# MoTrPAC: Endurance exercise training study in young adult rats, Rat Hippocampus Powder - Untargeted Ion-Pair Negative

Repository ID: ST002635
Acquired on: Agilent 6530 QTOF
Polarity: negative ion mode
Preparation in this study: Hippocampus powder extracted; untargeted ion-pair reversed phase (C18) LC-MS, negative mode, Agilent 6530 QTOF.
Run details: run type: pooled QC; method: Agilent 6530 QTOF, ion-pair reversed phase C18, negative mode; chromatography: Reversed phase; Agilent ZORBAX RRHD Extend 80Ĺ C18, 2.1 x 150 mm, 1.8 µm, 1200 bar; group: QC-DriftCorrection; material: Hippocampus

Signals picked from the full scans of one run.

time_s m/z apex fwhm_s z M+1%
379 358.950 1.1e3 6 - -
380 774.937 7.3e2 13 - -
383 596.918 1.1e3 5 - -
386 243.969 1.2e3 4 - -
387 1012.036 7.5e2 12 - -
389 89.025 2.3e3 12 - -
389 406.318 9.5e2 10 - -
389 419.049 8.5e2 11 - -
391 531.063 7.0e2 8 - -
392 328.937 9.4e2 10 - -
393 59.014 6.7e2 10 - -
394 229.013 7.1e2 6 - -
394 549.064 7.0e2 8 - -
396 579.073 8.4e2 8 - -
397 191.019 1.2e3 4 - -
397 116.929 9.6e2 6 - -
397 611.145 7.4e2 17 - -
398 1037.931 1.0e3 18 - -
398 135.030 9.5e2 10 - -
401 678.956 1.3e3 8 - -
401 713.046 9.7e2 4 - -
401 932.971 7.0e2 6 - -
401 1068.907 7.0e2 7 - -
402 819.027 2.9e3 7 1 19
402 917.001 1.6e3 8 - -
402 647.013 1.2e3 5 - -
402 1104.984 1.2e3 7 - -
402 1060.932 1.1e3 7 - -
402 754.949 1.1e3 8 - -
402 841.005 9.6e2 7 - -
402 970.922 8.8e2 9 - -
402 907.042 7.4e2 4 - -
402 1079.058 6.7e2 4 - -
403 625.032 3.4e3 8 - -
403 844.954 2.2e3 6 - -
403 1013.020 1.6e3 8 - -
403 1110.999 1.5e3 7 - -
403 1044.965 1.4e3 8 - -
403 1007.005 1.2e3 7 - -
403 964.915 1.1e3 6 - -
